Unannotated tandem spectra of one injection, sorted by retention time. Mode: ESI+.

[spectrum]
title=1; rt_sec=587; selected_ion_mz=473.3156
M/Z,INTENSITY
473.316,124
471.378,215
471.325,487
471.275,117
418.254,129
417.255,277
402.427,119
370.284,119
362.190,243
361.192,1000
339.328,112
306.137,117
305.133,293
288.074,126
286.165,131
286.043,126
284.912,122
267.747,143
260.208,129
251.074,203
249.066,418
183.957,150
176.058,129
148.120,148
147.110,117
139.071,136
135.048,177
79.055,155

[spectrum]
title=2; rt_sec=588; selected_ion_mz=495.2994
M/Z,INTENSITY
495.299,1000
493.550,107
493.228,126
472.963,57
472.332,55
457.251,55
437.253,64
437.183,72
433.350,54
414.236,63
379.800,83
353.404,61
351.203,100
350.346,61
348.785,92
336.816,95
324.140,61
311.836,54
256.909,60
255.770,61
229.192,96
223.026,72
200.975,67
177.165,113
166.072,80
142.812,57
121.096,100
97.100,95

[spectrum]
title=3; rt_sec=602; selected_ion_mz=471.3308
M/Z,INTENSITY
471.329,1000
469.383,186
469.339,100
469.292,93
469.098,91
468.715,67
468.332,67
465.269,79
453.353,102
431.338,95
428.062,123
426.287,107
425.294,72
397.287,84
307.816,107
284.814,104
268.815,88
262.146,88
243.097,144
239.179,102
223.064,104
198.057,74
184.892,118
168.892,118
162.049,91
154.082,153
134.997,135
121.017,141

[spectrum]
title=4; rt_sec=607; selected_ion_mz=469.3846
M/Z,INTENSITY
469.387,1000
467.878,92
467.535,89
467.376,80
467.303,99
443.113,146
426.754,67
425.285,106
423.255,74
421.012,82
401.378,101
381.320,75
357.196,79
324.250,69
284.103,82
255.827,99
254.255,116
238.727,84
200.873,65
192.063,77
191.986,70
191.895,69
175.028,85
140.962,119
140.112,109
133.038,92
98.972,137
81.069,114

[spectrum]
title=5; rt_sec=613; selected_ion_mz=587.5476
M/Z,INTENSITY
587.545,1000
584.948,139
580.059,113
574.599,78
548.624,94
544.177,121
538.414,96
527.392,92
475.305,90
473.162,88
469.326,88
412.143,115
389.249,82
384.182,86
317.212,74
312.289,90
302.825,111
295.189,102
285.795,78
278.217,80
259.202,92
245.140,74
220.787,86
216.159,78
182.891,100
181.951,172
170.030,78
109.097,119

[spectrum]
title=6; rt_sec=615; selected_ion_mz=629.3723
M/Z,INTENSITY
629.373,1000
627.570,56
592.371,61
568.479,63
567.010,79
562.560,82
481.336,73
439.885,59
433.314,51
406.208,60
389.269,73
374.842,54
372.375,65
355.069,55
350.146,51
340.079,60
300.808,54
282.307,58
271.222,65
259.209,75
258.918,59
203.131,69
187.074,88
176.060,92
174.048,54
162.049,50
121.070,50
101.073,70

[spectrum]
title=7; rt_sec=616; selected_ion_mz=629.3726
M/Z,INTENSITY
629.371,1000
627.481,188
627.340,115
626.336,115
574.380,144
531.504,127
529.370,130
497.288,117
461.234,112
442.210,122
431.367,142
424.192,132
405.375,149
396.154,142
339.192,117
287.006,122
279.285,110
270.133,117
225.234,112
203.184,164
193.045,142
190.900,137
184.891,132
173.113,132
133.100,115
90.977,125
87.055,171
54.997,176

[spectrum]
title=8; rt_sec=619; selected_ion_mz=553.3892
M/Z,INTENSITY
553.389,1000
551.627,190
551.408,134
550.627,309
550.158,89
550.009,96
530.341,96
450.298,106
387.134,89
371.206,97
343.958,96
308.706,109
303.267,89
296.260,166
282.285,114
258.103,87
256.311,113
255.163,104
219.007,108
204.908,92
179.038,89
175.031,99
149.017,91
124.111,94
120.002,96
89.064,119
87.046,123
82.950,108

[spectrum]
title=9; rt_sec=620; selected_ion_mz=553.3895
M/Z,INTENSITY
553.390,1000
551.401,213
550.628,316
549.002,100
530.991,98
506.319,105
490.379,100
486.105,100
451.269,105
377.865,92
375.099,104
365.282,102
312.166,96
298.348,89
293.158,120
282.280,107
244.064,91
210.065,126
184.867,105
175.154,89
175.041,120
148.030,113
124.116,122
114.969,115
90.978,109
90.065,104
87.044,116
87.022,96

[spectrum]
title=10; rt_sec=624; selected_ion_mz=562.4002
M/Z,INTENSITY
560.610,107
560.520,335
560.391,133
559.578,131
559.518,439
559.385,230
520.486,115
515.318,137
475.288,133
466.351,120
421.242,122
420.236,141
419.231,294
364.223,122
364.176,109
363.171,1000
328.348,111
327.335,159
311.317,131
310.352,113
310.309,959
309.317,182
308.117,159
307.111,156
299.304,226
282.283,326
206.254,107
107.970,126

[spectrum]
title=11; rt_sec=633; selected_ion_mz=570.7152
M/Z,INTENSITY
570.717,392
568.566,1000
568.365,321
567.358,398
553.693,293
503.318,298
487.254,326
434.801,282
429.272,287
408.913,331
400.853,376
380.238,321
319.223,414
312.305,331
299.296,309
282.297,315
281.296,354
273.177,376
245.171,309
239.179,331
234.934,282
218.204,359
215.135,431
186.126,309
176.132,337
176.063,287
173.024,287
140.066,337

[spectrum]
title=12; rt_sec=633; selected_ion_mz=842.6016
M/Z,INTENSITY
841.077,339
840.136,370
615.398,312
559.522,365
449.050,307
418.789,307
367.066,291
363.013,339
349.256,392
312.813,328
295.846,376
287.687,360
287.188,365
255.157,281
251.071,275
244.166,312
235.160,328
233.173,370
218.918,307
215.143,1000
214.133,302
187.142,386
186.122,683
176.140,291
175.136,556
157.102,328
145.081,275
87.045,291

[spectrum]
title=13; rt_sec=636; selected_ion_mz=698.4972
M/Z,INTENSITY
696.493,291
678.776,189
654.443,328
653.456,251
573.475,207
566.570,220
559.513,276
519.368,310
429.276,192
385.294,257
376.270,254
367.285,378
326.279,378
325.273,1000
310.304,186
294.313,198
291.265,189
266.256,263
215.168,201
192.835,201
164.009,226
157.123,201
135.078,186
123.114,211
120.967,362
119.088,183
116.065,183
112.044,204

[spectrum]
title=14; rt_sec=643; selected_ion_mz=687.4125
M/Z,INTENSITY
687.411,1000
685.520,59
685.430,217
685.287,53
670.962,59
640.488,52
632.973,51
617.544,101
617.511,65
573.455,49
549.481,112
438.276,48
339.299,62
332.387,52
325.274,113
311.253,66
293.178,53
287.150,49
276.951,57
211.164,50
176.073,64
175.130,78
133.094,49
123.114,56
120.982,55
117.089,55
90.976,53
83.086,67

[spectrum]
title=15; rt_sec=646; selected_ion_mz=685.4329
M/Z,INTENSITY
685.433,1000
683.426,396
682.665,229
676.012,265
667.485,237
642.436,220
604.933,216
565.561,224
552.294,220
549.488,392
524.483,220
518.988,257
507.039,220
483.229,229
482.989,282
412.874,220
388.723,257
351.784,261
351.232,265
346.820,273
327.192,249
258.035,253
200.138,216
167.147,253
164.008,216
162.135,233
121.100,224
97.102,269

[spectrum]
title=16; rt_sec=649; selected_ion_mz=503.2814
M/Z,INTENSITY
503.279,1000
501.386,192
499.093,91
457.271,303
444.281,102
437.261,124
437.186,95
421.232,102
405.215,109
404.986,111
404.419,102
366.940,108
304.983,106
299.092,102
270.986,181
269.000,104
268.824,88
254.167,99
253.872,82
216.920,80
204.055,119
198.091,91
190.971,104
190.128,100
176.065,182
143.004,124
138.058,120
122.066,106

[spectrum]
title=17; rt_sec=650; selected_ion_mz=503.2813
M/Z,INTENSITY
503.280,1000
501.380,100
501.338,109
471.546,91
469.963,114
467.166,127
464.313,130
458.283,132
457.310,91
457.271,223
437.186,103
408.732,134
400.264,134
399.230,116
357.196,125
353.064,112
341.190,94
284.277,105
247.089,89
233.155,150
184.894,208
163.050,130
158.969,145
136.052,114
132.990,127
123.039,109
87.107,123
87.046,170

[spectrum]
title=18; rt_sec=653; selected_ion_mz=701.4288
M/Z,INTENSITY
701.432,1000
698.444,77
608.473,56
564.500,84
497.337,52
496.335,52
462.986,48
448.288,47
385.251,61
376.265,49
366.228,54
359.205,56
339.290,47
327.282,55
327.218,47
326.274,73
325.274,101
312.032,52
257.190,56
255.147,51
251.247,51
215.143,56
203.123,57
186.120,47
160.182,49
117.089,47
87.048,53
82.063,47

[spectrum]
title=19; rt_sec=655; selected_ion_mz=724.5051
M/Z,INTENSITY
722.465,102
719.988,96
686.434,186
685.430,213
681.467,136
680.994,106
680.451,242
679.449,353
662.438,522
661.436,1000
624.385,102
606.379,168
605.374,583
592.448,106
585.193,96
554.390,106
553.388,154
551.324,182
549.308,262
523.236,97
506.426,92
493.244,105
252.237,96
201.132,122
176.066,96
175.133,105
164.011,186
99.081,114

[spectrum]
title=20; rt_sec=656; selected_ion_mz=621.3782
M/Z,INTENSITY
619.427,132
619.362,660
566.304,97
555.406,287
554.393,389
553.385,1000
531.399,101
407.371,89
368.934,89
341.187,104
340.354,124
338.329,87
314.996,99
314.231,117
314.182,224
313.181,977
313.133,107
313.105,116
264.205,116
263.203,112
241.765,120
237.972,109
227.087,111
175.033,91
163.144,106
133.034,94
123.008,120
90.977,102

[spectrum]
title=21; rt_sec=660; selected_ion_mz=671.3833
M/Z,INTENSITY
671.383,1000
669.469,96
669.423,145
669.311,88
668.602,99
646.929,91
629.034,112
614.210,107
613.397,109
603.478,97
547.298,88
496.154,89
493.501,89
485.299,88
431.317,99
424.290,88
337.960,97
326.274,154
325.270,257
303.167,109
297.249,135
294.289,99
278.187,101
264.203,99
242.932,88
209.199,94
174.048,93
135.006,97

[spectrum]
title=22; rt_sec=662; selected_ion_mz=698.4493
M/Z,INTENSITY
698.454,1000
696.497,365
695.572,412
680.452,394
649.404,388
618.390,341
566.575,335
503.452,365
492.985,388
461.393,376
444.793,347
396.982,400
390.804,341
380.258,347
377.275,353
366.765,359
335.188,447
325.310,400
287.184,376
273.182,453
165.115,459
162.047,376
157.105,412
143.831,347
124.090,482
123.123,429
119.089,359
113.128,382

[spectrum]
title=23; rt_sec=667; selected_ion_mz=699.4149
M/Z,INTENSITY
699.413,1000
697.402,75
696.489,119
688.986,72
676.028,91
655.441,91
641.026,72
574.375,90
573.056,81
564.659,80
458.182,73
453.289,90
448.271,85
376.269,77
359.203,71
336.831,71
325.274,161
315.187,72
287.002,81
206.888,71
177.122,89
175.130,91
173.904,99
164.005,72
161.132,80
158.959,82
135.110,95
107.082,107

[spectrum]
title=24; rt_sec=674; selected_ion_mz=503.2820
M/Z,INTENSITY
503.278,1000
458.272,242
457.318,119
457.275,149
455.379,102
437.196,102
411.172,128
400.247,128
395.012,135
387.204,102
371.179,130
357.144,126
340.321,133
331.211,184
329.177,112
326.341,109
313.122,105
283.156,146
244.055,135
217.084,116
176.068,114
170.967,151
162.046,100
158.959,107
154.085,123
135.001,165
107.964,114
90.996,165

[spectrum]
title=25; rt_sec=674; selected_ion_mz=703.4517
M/Z,INTENSITY
703.453,1000
701.519,149
700.539,120
700.430,223
676.453,151
600.975,158
564.519,137
458.286,113
398.838,113
395.902,122
380.238,161
326.277,185
325.250,127
316.204,175
278.280,113
244.164,170
243.097,153
216.917,156
211.141,115
200.122,158
184.084,125
176.060,132
175.129,290
172.956,113
158.987,134
132.988,115
117.089,158
90.973,156

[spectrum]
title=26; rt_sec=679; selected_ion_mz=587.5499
M/Z,INTENSITY
587.548,1000
531.377,80
528.476,89
492.072,71
474.388,101
460.331,79
382.860,82
372.203,77
340.960,98
317.174,86
314.861,133
314.292,76
285.261,76
279.004,85
269.131,80
256.932,92
200.941,85
178.053,73
176.061,70
164.027,71
157.008,101
146.153,70
135.039,96
135.002,86
132.986,76
87.042,82
66.072,89
50.966,71

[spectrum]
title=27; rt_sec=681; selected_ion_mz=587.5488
M/Z,INTENSITY
587.550,1000
585.528,110
585.391,72
565.879,79
554.868,81
545.361,70
527.287,67
527.000,71
480.995,63
459.324,63
422.266,81
405.380,89
391.283,68
388.081,79
385.228,76
314.870,88
299.090,83
279.166,61
268.082,68
256.919,67
229.147,88
227.130,71
216.929,78
204.982,78
198.993,68
176.070,79
163.000,75
140.067,124

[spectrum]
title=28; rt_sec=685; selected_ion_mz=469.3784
M/Z,INTENSITY
469.382,1000
467.810,675
453.925,375
445.745,433
439.239,442
427.297,417
371.214,392
370.131,550
355.178,500
336.977,358
296.903,467
287.178,533
284.274,408
221.115,442
184.887,575
181.946,542
177.051,358
176.066,483
174.054,600
162.053,400
162.014,450
161.026,525
150.979,433
147.120,433
138.900,433
133.004,400
107.964,483
82.944,458

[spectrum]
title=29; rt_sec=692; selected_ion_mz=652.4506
M/Z,INTENSITY
650.440,142
608.388,140
607.398,229
552.337,229
551.324,675
497.273,188
496.931,124
496.273,465
495.267,1000
452.847,116
439.211,397
437.022,112
383.137,244
371.246,114
332.889,138
307.118,118
285.178,128
271.233,112
254.983,116
242.280,200
226.951,196
217.079,112
208.952,132
200.964,110
176.066,214
148.149,134
140.902,132
135.004,130

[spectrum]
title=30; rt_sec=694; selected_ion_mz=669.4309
M/Z,INTENSITY
669.428,247
667.540,155
647.383,99
631.380,141
630.377,687
629.375,1000
629.304,92
627.355,79
603.405,88
599.320,78
583.219,82
551.516,89
530.447,83
516.118,82
390.176,88
372.909,92
371.241,79
350.779,83
337.226,123
298.987,81
284.811,79
270.977,90
226.950,137
225.918,86
200.952,86
193.958,76
132.983,76
87.042,82

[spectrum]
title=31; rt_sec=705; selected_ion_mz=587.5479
M/Z,INTENSITY
587.549,1000
580.967,161
531.365,121
531.150,112
530.376,256
526.825,117
475.311,165
474.310,583
459.328,203
418.328,115
418.248,293
382.850,137
362.182,148
342.226,139
313.273,126
306.136,112
286.157,106
284.907,104
276.012,117
269.796,128
268.964,104
229.162,152
216.924,132
178.041,121
176.067,200
158.968,150
148.122,139
142.902,121

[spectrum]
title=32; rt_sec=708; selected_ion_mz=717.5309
M/Z,INTENSITY
605.306,77
588.440,138
587.448,183
586.440,1000
578.524,89
575.508,86
532.384,107
531.384,180
530.377,496
497.343,83
475.318,106
474.310,172
435.303,104
418.259,85
389.117,100
379.298,113
334.265,77
312.041,89
289.136,79
276.169,97
231.193,89
203.128,80
201.133,107
200.958,87
185.138,121
130.157,184
130.097,77
94.985,87

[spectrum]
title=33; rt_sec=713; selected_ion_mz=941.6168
M/Z,INTENSITY
941.613,1000
937.626,64
817.025,57
774.405,76
771.128,56
744.018,52
737.499,70
730.089,61
728.446,59
718.485,68
708.185,73
686.463,66
686.411,48
685.381,48
684.990,53
671.710,51
666.994,62
578.531,73
445.032,56
430.938,49
372.180,69
339.284,53
326.797,48
313.193,51
271.166,60
218.921,125
202.947,51
120.962,74

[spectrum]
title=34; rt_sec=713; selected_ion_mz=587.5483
M/Z,INTENSITY
587.546,1000
584.578,68
584.395,73
565.884,87
552.328,92
530.437,69
530.373,269
492.301,93
476.324,78
475.313,278
474.310,248
460.355,78
458.979,85
450.990,73
426.874,68
423.337,76
418.252,94
369.454,68
348.760,103
286.144,87
282.163,89
270.185,68
223.763,68
184.891,70
176.070,78
154.085,106
135.008,82
132.992,97

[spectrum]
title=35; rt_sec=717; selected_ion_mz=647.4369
M/Z,INTENSITY
647.433,547
645.763,124
613.891,144
610.482,134
610.423,208
609.428,254
608.420,1000
604.011,142
592.401,138
591.402,120
572.039,120
535.341,164
463.235,132
447.288,106
441.150,118
394.353,104
312.037,114
304.977,136
304.120,126
255.160,120
242.282,108
240.966,114
186.126,160
176.069,112
172.116,110
147.118,124
135.006,152
87.042,144

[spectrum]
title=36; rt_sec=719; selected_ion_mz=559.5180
M/Z,INTENSITY
559.517,1000
558.005,86
557.448,90
550.200,71
529.321,68
516.375,68
515.332,97
510.176,73
501.224,57
495.008,57
431.437,95
421.898,57
413.274,57
380.824,93
373.281,59
354.972,79
349.696,67
349.049,60
286.905,60
285.828,60
270.977,86
226.950,67
216.917,64
181.081,61
162.016,59
158.964,60
157.901,78
156.080,98

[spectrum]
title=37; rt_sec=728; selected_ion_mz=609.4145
M/Z,INTENSITY
609.418,1000
588.873,45
588.400,49
552.846,45
527.725,49
509.379,51
507.277,49
487.482,46
441.294,54
409.697,45
385.294,68
369.215,48
362.056,46
355.343,54
339.947,46
336.930,66
310.321,72
310.171,53
305.956,48
262.954,66
242.282,55
219.978,48
175.033,48
174.048,48
170.957,53
134.994,53
134.019,49
87.048,52

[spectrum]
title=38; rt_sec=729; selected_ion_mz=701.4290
M/Z,INTENSITY
701.432,1000
699.450,262
698.946,309
698.436,158
675.957,124
655.533,126
636.254,124
633.499,136
617.446,126
569.076,146
563.588,144
546.954,163
543.380,163
513.281,129
456.189,124
452.279,141
326.280,131
316.869,139
288.192,161
247.119,136
227.993,153
226.949,374
176.066,129
176.037,136
132.102,146
131.035,158
90.977,144
83.084,161

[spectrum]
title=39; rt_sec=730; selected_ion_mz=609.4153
M/Z,INTENSITY
609.415,1000
606.612,73
588.376,69
445.271,78
423.198,71
392.956,87
374.961,77
371.156,93
369.202,80
358.230,78
341.191,93
336.817,93
327.330,73
324.896,87
319.198,74
308.311,95
285.184,78
283.256,77
275.997,92
269.953,77
246.858,98
234.974,102
181.949,71
176.068,76
165.085,82
118.070,78
109.929,71
87.045,93

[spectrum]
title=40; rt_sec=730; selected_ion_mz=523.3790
M/Z,INTENSITY
523.379,1000
520.326,100
498.224,99
481.366,82
465.222,91
456.351,82
415.982,91
413.266,113
386.982,80
382.338,93
382.105,102
381.326,102
369.171,95
355.129,80
323.296,86
312.929,100
287.195,93
263.945,84
252.877,86
249.068,86
246.144,119
240.235,80
184.891,109
176.072,113
162.044,89
162.011,91
158.968,108
82.941,97

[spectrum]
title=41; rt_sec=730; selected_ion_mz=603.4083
M/Z,INTENSITY
603.408,1000
601.545,194
601.467,131
601.365,148
539.264,137
518.995,134
474.331,194
474.292,139
470.127,150
459.703,131
389.022,139
385.856,137
352.796,169
294.883,123
283.089,123
243.013,172
229.168,139
226.944,180
225.019,123
184.894,161
176.068,156
175.038,137
172.954,123
170.093,150
162.048,153
148.934,156
143.017,153
135.001,169

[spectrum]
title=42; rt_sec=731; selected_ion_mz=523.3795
M/Z,INTENSITY
523.382,1000
490.313,95
481.209,103
453.404,101
435.157,95
381.324,142
341.184,91
310.998,89
266.967,97
252.879,97
242.843,103
226.740,89
218.087,130
210.065,89
202.907,99
197.119,140
184.886,156
182.899,144
176.068,101
162.049,125
158.963,130
157.117,103
148.038,109
135.001,115
132.988,115
126.079,87
119.085,126
90.977,101

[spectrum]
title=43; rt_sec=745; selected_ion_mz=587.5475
M/Z,INTENSITY
587.545,1000
584.391,135
565.374,124
530.460,116
523.319,129
459.319,100
450.041,120
437.188,147
396.028,108
391.976,122
352.807,122
329.152,98
324.928,102
298.966,139
284.905,94
274.924,139
273.936,102
271.239,131
269.993,94
247.030,147
241.216,106
226.951,122
184.891,177
175.037,145
162.047,96
135.004,224
132.986,118
90.977,241

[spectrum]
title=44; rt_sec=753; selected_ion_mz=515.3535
M/Z,INTENSITY
515.357,1000
513.410,121
512.506,198
471.335,116
469.316,187
450.998,118
408.780,125
381.802,112
337.817,155
337.017,132
323.160,125
284.272,123
283.257,180
275.277,112
274.272,169
257.273,182
237.047,121
228.949,114
228.233,118
184.978,114
176.069,467
158.964,112
140.970,153
140.123,128
137.981,121
136.006,132
135.001,146
90.978,123

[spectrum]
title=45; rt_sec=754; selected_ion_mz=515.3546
M/Z,INTENSITY
515.355,1000
513.506,142
513.410,377
513.344,209
500.273,115
499.508,129
469.314,335
458.831,122
383.120,124
353.820,131
352.009,137
283.265,259
281.010,124
277.058,122
274.276,115
256.951,148
256.265,248
242.276,135
229.922,120
226.962,115
226.893,146
184.884,161
176.071,135
175.033,194
162.044,133
150.930,139
124.087,144
94.954,126

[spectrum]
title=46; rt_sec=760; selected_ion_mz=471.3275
M/Z,INTENSITY
471.328,1000
439.355,111
428.292,57
427.244,109
426.180,75
425.294,70
403.220,86
360.321,89
336.984,66
335.115,53
332.148,59
303.032,77
297.068,103
283.206,57
268.814,123
249.225,55
216.917,68
213.011,118
210.048,93
200.958,107
199.124,105
186.115,96
175.038,96
172.977,96
160.038,130
134.998,121
134.019,103
102.093,86

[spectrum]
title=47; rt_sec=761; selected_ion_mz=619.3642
M/Z,INTENSITY
619.366,1000
617.405,159
616.582,278
594.388,152
573.564,195
571.514,162
450.242,152
437.257,212
426.105,156
419.007,169
397.155,172
350.238,159
298.017,192
271.225,156
268.006,185
262.995,202
259.064,152
256.266,225
247.117,189
238.970,189
233.179,156
198.124,156
176.067,261
175.035,159
152.981,225
139.071,172
132.992,209
106.965,229

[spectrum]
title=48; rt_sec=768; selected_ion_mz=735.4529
M/Z,INTENSITY
735.450,1000
733.540,82
733.500,174
733.154,62
719.082,76
695.446,147
657.035,78
647.177,94
605.457,76
605.032,100
577.438,51
555.416,131
492.093,116
465.527,60
447.291,100
301.207,109
294.944,69
261.171,80
115.073,76

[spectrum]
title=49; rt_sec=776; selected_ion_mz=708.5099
M/Z,INTENSITY
708.502,140
706.462,104
687.453,96
665.461,233
664.453,197
663.457,772
608.396,282
607.388,1000
567.493,121
553.338,94
552.326,453
551.388,103
551.329,738
537.394,121
496.275,368
495.267,487
453.357,103
439.200,210
433.090,99
396.131,99
393.252,94
380.261,93
316.236,94
183.039,94
168.809,101
164.006,111
152.055,104
143.073,93

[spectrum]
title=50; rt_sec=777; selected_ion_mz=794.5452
M/Z,INTENSITY
792.516,117
777.611,119
666.464,178
665.462,290
664.599,149
664.456,458
663.523,143
663.451,930
627.589,151
608.398,335
607.388,1000
554.334,125
552.330,250
551.330,303
537.387,149
498.157,114
496.258,104
488.910,131
460.773,108
440.932,141
176.073,100
156.100,133
132.104,245
131.160,202
131.117,149
130.159,313
130.090,125
89.062,115

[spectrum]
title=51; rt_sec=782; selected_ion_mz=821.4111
M/Z,INTENSITY
811.076,50
753.424,46
727.453,51
726.469,55
701.409,47
687.447,151
686.808,46
686.437,517
685.433,1000
678.451,56
670.562,58
579.786,49
484.919,46
481.310,54
454.370,57
405.344,56
355.234,63
226.944,67
163.147,73
163.091,58
162.102,52
161.023,45
159.099,57
158.118,56
158.098,69
156.140,55
156.097,56
155.120,61

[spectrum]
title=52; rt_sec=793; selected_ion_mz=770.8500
M/Z,INTENSITY
766.475,70
664.530,76
589.518,195
568.856,73
563.492,182
498.902,73
437.876,69
430.914,204
429.127,74
366.917,91
364.943,74
362.922,292
313.268,78
298.024,89
294.937,117
228.945,70
227.951,102
226.951,1000
207.996,292
171.938,88
158.991,73
158.962,96
154.969,102
140.071,72
120.963,135
112.092,82
112.063,88
102.123,101

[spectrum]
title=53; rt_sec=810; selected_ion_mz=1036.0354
M/Z,INTENSITY
954.536,81
944.995,257
943.989,1000
943.794,115
941.822,66
909.280,90
888.326,74
881.118,70
871.702,82
856.975,75
851.159,73
850.110,70
836.135,74
825.798,79
803.568,90
740.648,73
715.934,100
588.361,86
530.546,77
526.511,68
334.057,78
322.924,64
297.997,108
274.990,74
140.067,64
116.110,75
115.052,77
115.035,79

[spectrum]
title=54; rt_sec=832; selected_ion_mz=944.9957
M/Z,INTENSITY
944.984,1000
930.164,296
855.125,409
831.383,401
822.790,507
796.214,444
790.955,373
757.580,317
735.475,401
727.099,521
725.144,486
710.795,282
688.438,387
686.968,310
674.871,451
666.475,303
653.808,711
630.480,444
624.987,303
593.561,296
564.787,359
534.901,289
474.742,359
449.471,366
448.856,282
321.878,345
159.021,338
134.997,366

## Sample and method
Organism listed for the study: Homo sapiens
Instrument: maXis
Preparation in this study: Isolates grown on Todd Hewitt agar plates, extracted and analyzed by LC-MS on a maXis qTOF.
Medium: Todd Hewitt agar
Material: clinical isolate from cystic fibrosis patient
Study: CF Strains Todd Hewitt Agar
Accession: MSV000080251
